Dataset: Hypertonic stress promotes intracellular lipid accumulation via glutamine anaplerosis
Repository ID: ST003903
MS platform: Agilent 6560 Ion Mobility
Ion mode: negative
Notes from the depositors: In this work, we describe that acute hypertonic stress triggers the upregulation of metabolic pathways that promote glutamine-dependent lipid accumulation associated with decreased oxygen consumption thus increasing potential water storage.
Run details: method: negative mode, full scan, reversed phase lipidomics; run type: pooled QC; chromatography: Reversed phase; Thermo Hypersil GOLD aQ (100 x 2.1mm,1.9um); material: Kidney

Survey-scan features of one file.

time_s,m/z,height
205,243.160,1.2e4
205,575.026,1.0e4
205,337.003,9.8e3
205,443.014,9.5e3
205,653.032,9.4e3
206,433.012,1.6e4
206,601.026,1.2e4
206,519.020,1.1e4
206,633.029,1.1e4
206,286.998,1.0e4
206,517.018,1.0e4
206,397.009,9.6e3
206,335.002,9.6e3
206,282.998,8.7e3
206,343.003,8.4e3
206,244.984,8.3e3
206,252.991,7.6e3
207,497.019,1.2e4
207,561.025,1.1e4
207,421.010,1.1e4
207,527.020,1.1e4
207,673.034,1.0e4
207,503.016,1.0e4
207,627.029,1.0e4
207,331.002,9.8e3
207,274.996,9.1e3
207,393.007,8.8e3
207,347.004,8.7e3
207,425.011,8.4e3
208,437.014,1.2e4
208,439.009,1.1e4
208,583.025,1.1e4
208,661.032,1.1e4
208,499.017,1.1e4
208,615.028,1.1e4
208,479.018,1.0e4
208,573.022,9.9e3
208,475.016,9.9e3
208,377.007,9.6e3
208,493.018,9.6e3
208,621.031,9.2e3
208,345.005,9.2e3
208,327.000,8.2e3
209,563.022,1.0e4
209,495.017,1.0e4
209,677.031,1.0e4
209,361.007,1.0e4
209,489.014,1.0e4
209,567.021,9.8e3
209,297.000,9.7e3
209,367.007,9.1e3
209,539.022,9.0e3
209,329.004,8.8e3
210,469.017,1.2e4
210,485.014,1.1e4
210,555.020,1.0e4
210,665.033,1.0e4
210,461.016,9.5e3
210,719.039,8.6e3
211,529.022,1.1e4
211,597.025,1.1e4
211,513.020,1.1e4
211,371.008,1.1e4
211,647.029,1.0e4
211,541.022,1.0e4
211,725.037,1.0e4
211,707.037,1.0e4
211,587.024,1.0e4
211,691.034,1.0e4
211,535.019,1.0e4
211,509.021,9.9e3
211,557.024,9.7e3
211,409.005,9.7e3
211,381.009,9.5e3
211,507.018,9.3e3
211,709.035,9.0e3
211,723.037,9.0e3
212,537.019,1.3e4
212,611.028,1.1e4
212,651.030,1.1e4
212,625.030,1.1e4
212,471.013,1.1e4
212,317.002,1.0e4
212,395.009,9.7e3
212,729.038,9.5e3
212,679.030,9.4e3
212,305.003,9.1e3
212,273.015,7.9e3
213,581.023,1.2e4
213,477.016,1.1e4
213,675.035,1.0e4
213,492.317,9.4e3
213,639.031,9.3e3
213,697.035,9.1e3
213,280.996,9.1e3
213,649.030,8.9e3
213,849.049,8.2e3
214,545.021,1.2e4
214,451.013,1.1e4
214,577.024,1.1e4
214,445.014,1.1e4
214,419.013,1.0e4
214,427.013,1.0e4
214,429.014,9.9e3
214,711.037,9.4e3
214,777.041,8.2e3
214,769.043,7.7e3
215,447.014,1.1e4
215,449.013,1.1e4
215,467.014,1.1e4
215,276.994,1.1e4
215,631.027,1.1e4
215,585.023,1.0e4
215,605.027,1.0e4
215,591.026,1.0e4
215,521.018,9.9e3
215,457.011,9.8e3
215,739.039,9.7e3
215,599.024,9.6e3
215,705.036,9.6e3
215,663.030,9.3e3
215,743.039,9.0e3
215,689.036,8.9e3
215,765.041,8.1e3
216,609.028,1.0e4
216,415.010,1.0e4
216,683.034,1.0e4
216,286.997,9.6e3
216,523.017,9.0e3
216,685.035,8.3e3
216,837.047,7.6e3
216,825.046,7.6e3
217,571.025,1.1e4
217,593.028,9.9e3
217,669.031,9.8e3
217,637.029,9.5e3
217,699.036,8.1e3
218,257.175,1.2e4
218,635.029,1.0e4
218,411.010,9.8e3
218,459.014,9.6e3
218,687.035,9.0e3
218,681.032,8.9e3
218,735.040,8.8e3
218,671.034,8.6e3
218,807.044,8.4e3
218,771.043,8.0e3
218,793.044,7.7e3
218,781.043,7.7e3
219,643.032,1.1e4
219,679.034,9.8e3
219,617.027,9.7e3
219,309.173,9.1e3
219,797.044,8.2e3
220,295.227,1.7e4
220,553.021,9.3e3
220,603.025,8.8e3
220,731.039,8.5e3
220,883.052,8.3e3
221,547.022,1.1e4
221,525.022,1.0e4
221,789.043,8.5e3
222,377.004,8.1e3
223,543.024,9.7e3
223,761.041,8.8e3
223,381.006,8.6e3
224,586.315,8.7e3
225,194.082,1.0e4
225,795.045,7.7e3
228,504.317,2.3e4
228,113.060,1.3e4
229,271.191,1.6e4
231,231.087,8.9e3
232,421.226,2.2e4
232,959.597,1.2e4
234,241.008,1.1e4
234,245.102,8.4e3
234,273.013,8.3e3
235,174.956,1.3e4
235,1382.997,1.1e4
236,159.066,1.0e4
236,618.385,8.5e3
236,244.985,8.1e3
237,145.050,2.1e4
237,173.045,1.7e4
237,481.257,1.4e4
237,226.996,1.3e4
237,606.385,9.7e3
238,161.045,1.9e4
238,528.274,1.2e4
238,556.329,1.2e4
238,620.399,8.7e3
239,973.633,2.4e4
239,935.597,7.7e3
241,452.277,1.4e4
241,929.648,7.9e3
242,285.207,1.6e4
242,562.315,1.1e4
243,162.983,1.0e4
244,911.596,1.3e4
244,265.148,1.2e4
246,985.611,2.2e4
246,321.242,1.3e4
246,297.153,1.0e4
247,1049.663,9.6e3
248,297.243,1.7e4
248,552.307,9.1e3
250,578.353,1.0e4
251,295.227,2.2e4
252,566.311,1.2e4
253,389.255,1.9e4
254,961.611,1.7e4
254,379.007,8.2e3
255,616.327,1.6e4
255,317.211,9.4e3
255,552.273,9.2e3
255,299.258,8.0e3
256,993.593,1.1e4
256,1025.562,1.0e4
256,592.266,8.2e3
260,299.222,1.1e4
261,403.195,7.7e3
262,347.259,1.2e4
264,568.265,1.7e4
265,1001.562,1.7e4
265,1027.576,7.7e3
266,415.270,8.3e3
266,269.000,8.0e3
267,504.309,1.4e4
267,409.237,1.2e4
267,514.338,8.4e3
267,466.294,8.3e3
272,571.288,2.0e4
274,269.212,1.1e4
274,337.205,7.8e3
276,483.017,8.1e3
278,552.329,2.3e4
278,488.278,1.3e4
278,534.327,1.1e4
278,525.337,9.3e3
278,313.238,8.9e3
278,559.374,8.7e3
279,488.322,1.7e4
279,242.988,9.0e3
279,415.014,7.7e3
280,204.990,8.3e3
282,254.988,7.6e3
283,506.289,1.2e4
284,301.004,8.7e3
284,473.013,7.9e3
284,419.012,7.6e3
286,464.278,1.2e4
286,315.007,8.5e3
287,650.402,1.0e4
287,385.010,7.6e3
288,369.003,9.2e3
289,273.010,8.6e3
289,335.004,7.8e3
290,417.210,2.0e4
290,355.013,9.2e3
292,303.004,7.6e3
293,523.286,1.6e4
293,313.005,8.0e3
295,488.358,7.8e3
298,512.335,1.5e4
299,997.624,9.9e3
300,557.321,1.2e4
301,608.317,1.5e4
302,1023.639,1.0e4
302,368.316,8.1e3
303,530.316,1.7e4
304,973.624,1.7e4
305,327.253,8.4e3
306,339.290,1.1e4
308,623.319,1.9e4
308,538.349,1.1e4
309,980.668,2.3e4
309,535.305,1.0e4
310,512.362,2.2e4
310,590.377,1.4e4
310,1100.773,1.1e4
310,1030.683,1.1e4
311,641.376,1.9e4
311,1623.124,9.2e3
311,1093.729,7.9e3
312,634.333,1.3e4
312,571.376,8.2e3
313,583.334,9.7e3
314,1056.699,9.0e3
315,423.383,1.9e4
316,1013.727,1.6e4
316,321.211,8.0e3
318,999.640,1.9e4
318,664.418,1.5e4
318,254.987,8.0e3
319,971.680,9.2e3
320,553.325,1.1e4
321,957.594,2.0e4
321,271.227,1.7e4
321,546.281,1.5e4
321,135.031,7.6e3
322,557.301,8.6e3
322,369.300,8.6e3
323,371.008,8.5e3
323,451.015,8.5e3
323,321.006,8.1e3
323,264.991,7.8e3
323,299.001,7.7e3
324,487.309,1.2e4
324,286.998,9.7e3
324,369.009,8.0e3
324,329.004,7.9e3
324,505.015,7.9e3
325,273.009,9.0e3
326,532.343,9.1e3
327,401.009,9.2e3
327,537.326,8.0e3
327,333.009,7.9e3
328,713.351,1.1e4
328,266.999,7.6e3
328,509.022,7.6e3
329,305.002,7.9e3
330,245.000,8.3e3
331,516.311,1.8e4
331,959.645,8.3e3
332,369.002,8.1e3
332,242.991,7.8e3
333,543.340,1.1e4
334,594.343,1.5e4
335,297.243,1.7e4
337,479.025,8.2e3
337,1080.670,8.0e3
338,917.634,1.9e4
338,491.322,1.5e4
339,694.429,1.1e4
340,919.648,9.1e3
340,563.342,8.9e3
341,600.384,1.8e4
342,875.586,7.6e3
343,943.648,8.7e3
344,945.665,1.4e4
344,506.287,8.8e3
344,305.004,7.8e3
345,466.294,1.6e4
347,580.361,1.4e4
348,435.287,1.1e4
349,433.011,9.8e3
349,512.333,9.2e3
350,517.336,9.4e3
350,230.987,7.9e3
350,303.004,7.8e3
351,520.385,1.0e4
351,286.998,1.0e4
351,276.995,9.8e3
353,227.201,1.4e4
353,625.336,7.8e3
353,417.008,7.6e3
354,449.312,1.0e4
354,535.022,7.8e3
354,623.415,1.6e4
354,471.014,8.4e3
355,463.012,8.6e3
355,395.221,8.3e3
355,304.998,7.6e3
356,397.012,9.2e3
356,413.012,9.0e3
356,445.015,8.7e3
356,264.995,8.6e3
356,337.006,8.3e3
356,229.196,7.7e3
357,285.000,9.4e3
357,303.003,8.2e3
357,377.007,8.1e3
357,385.010,8.0e3
357,273.009,7.9e3
357,379.010,7.6e3
359,618.377,1.8e4
359,508.339,1.4e4
359,349.006,8.6e3
359,492.309,8.7e3
359,327.004,7.7e3
360,273.014,8.9e3
360,283.004,8.2e3
360,274.998,8.1e3
360,230.987,7.8e3
360,295.004,7.6e3
361,321.008,8.6e3
362,481.017,8.1e3
363,537.319,2.0e4
364,994.935,1.1e4
364,352.195,7.9e3
365,254.988,9.3e3
366,475.327,9.6e3
366,299.258,7.9e3
367,453.394,1.1e4
367,477.342,9.2e3
367,449.015,8.9e3
367,242.988,8.2e3
367,433.332,7.7e3
368,369.004,1.1e4
